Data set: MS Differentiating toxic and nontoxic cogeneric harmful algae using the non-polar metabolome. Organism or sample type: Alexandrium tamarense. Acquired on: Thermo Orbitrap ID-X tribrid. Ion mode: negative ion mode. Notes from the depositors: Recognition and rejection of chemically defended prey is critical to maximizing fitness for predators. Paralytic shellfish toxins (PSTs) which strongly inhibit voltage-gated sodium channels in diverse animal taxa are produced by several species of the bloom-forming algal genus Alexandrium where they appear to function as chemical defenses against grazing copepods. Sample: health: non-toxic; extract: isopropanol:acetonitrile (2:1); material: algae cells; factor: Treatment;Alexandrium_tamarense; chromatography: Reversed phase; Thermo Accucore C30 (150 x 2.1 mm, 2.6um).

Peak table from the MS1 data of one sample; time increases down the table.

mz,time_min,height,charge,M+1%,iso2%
439.274,2.19,1.9e5,-,-,-
715.189,2.19,1.7e5,-,-,-
918.990,2.19,1.6e5,-,-,-
795.274,2.19,1.6e5,-,-,-
1076.514,2.19,1.1e5,-,-,-
721.177,2.19,1.0e5,-,-,-
583.038,2.19,8.6e4,-,-,-
655.370,2.19,8.4e4,-,-,-
369.207,2.20,4.0e5,1,25,-
655.421,2.20,2.8e5,1,35,-
656.190,2.20,2.5e5,-,-,-
562.323,2.20,2.2e5,-,-,-
301.217,2.20,1.9e5,-,-,-
1726.070,2.20,1.7e5,1,69,-
1261.381,2.20,1.6e5,1,112,-
997.494,2.20,1.3e5,-,-,-
748.431,2.20,1.2e5,-,-,-
345.104,2.20,1.1e5,-,-,-
786.516,2.20,1.0e5,-,-,-
616.362,2.20,9.8e4,-,-,-
334.996,2.20,9.1e4,-,-,-
527.301,2.20,9.1e4,-,-,-
481.013,2.20,8.4e4,-,-,-
1317.788,2.20,8.3e4,-,-,-
970.508,2.20,7.9e4,-,-,-
497.025,2.20,7.8e4,-,-,-
701.427,2.21,4.9e5,1,45,-
711.231,2.21,1.7e5,-,-,-
1294.620,2.21,1.3e5,-,-,-
459.312,2.21,1.2e5,-,-,-
909.409,2.21,1.2e5,-,-,-
924.585,2.21,1.1e5,1,52,-
667.168,2.21,1.1e5,-,-,-
413.339,2.21,1.1e5,-,-,-
851.474,2.21,1.1e5,-,-,-
754.414,2.22,2.3e5,-,-,-
1075.511,2.22,1.9e5,-,-,-
676.398,2.22,1.7e5,1,49,-
441.301,2.22,1.1e5,-,-,-
945.522,2.22,1.1e5,-,-,-
981.499,2.22,1.1e5,-,-,-
862.532,2.22,1.0e5,-,-,-
725.459,2.22,9.2e4,-,-,-
828.548,2.22,8.8e4,-,-,-
443.302,2.22,8.6e4,-,-,-
626.406,2.22,8.5e4,-,-,-
924.570,2.22,8.4e4,-,-,-
1466.974,2.22,7.8e4,-,-,-
855.478,2.23,3.3e5,1,36,-
299.099,2.23,2.4e5,-,-,-
881.494,2.23,2.0e5,-,-,-
939.536,2.23,1.8e5,-,-,-
715.226,2.23,1.3e5,-,-,-
1059.516,2.23,1.1e5,-,-,-
1756.116,2.23,9.8e4,1,152,-
878.564,2.23,9.6e4,-,-,-
284.997,2.23,9.5e4,-,-,-
483.300,2.23,8.9e4,-,-,-
943.507,2.23,8.8e4,-,-,-
463.023,2.23,8.6e4,-,-,-
537.018,2.23,8.3e4,-,-,-
365.236,2.23,1.8e5,-,-,-
552.332,2.23,1.8e5,-,-,-
383.259,2.23,1.7e5,-,-,-
853.478,2.23,1.4e5,-,-,-
378.144,2.23,1.3e5,-,-,-
712.234,2.23,1.0e5,-,-,-
818.948,2.23,9.3e4,-,-,-
467.375,2.23,9.3e4,-,-,-
563.343,2.23,9.0e4,-,-,-
515.016,2.23,8.3e4,-,-,-
440.998,2.23,8.2e4,-,-,-
965.583,2.23,8.0e4,-,-,-
926.601,2.24,5.1e5,1,57,16
829.465,2.24,3.7e5,1,25,21
737.415,2.24,3.6e5,1,41,-
833.425,2.24,3.4e5,1,66,38
957.431,2.24,3.2e5,1,60,-
718.438,2.24,2.8e5,-,-,-
912.549,2.24,2.7e5,1,32,-
727.350,2.24,2.0e5,1,53,-
658.372,2.24,1.8e5,-,-,-
906.534,2.24,1.5e5,-,-,-
908.513,2.24,1.1e5,-,-,-
569.022,2.24,9.8e4,-,-,-
958.590,2.24,9.4e4,-,-,-
406.145,2.24,7.9e4,-,-,-
1053.107,2.24,7.9e4,-,-,-
974.585,2.25,4.8e5,1,67,-
277.218,2.25,2.7e5,1,23,-
723.208,2.25,2.3e5,1,43,60
239.060,2.25,2.3e5,-,-,-
713.210,2.25,1.8e5,1,50,-
815.415,2.25,1.6e5,-,-,-
724.464,2.25,1.3e5,-,-,-
577.308,2.25,1.1e5,-,-,-
401.005,2.25,1.0e5,-,-,-
501.036,2.25,1.0e5,-,-,-
482.349,2.25,9.2e4,-,-,-
417.017,2.25,8.3e4,-,-,-
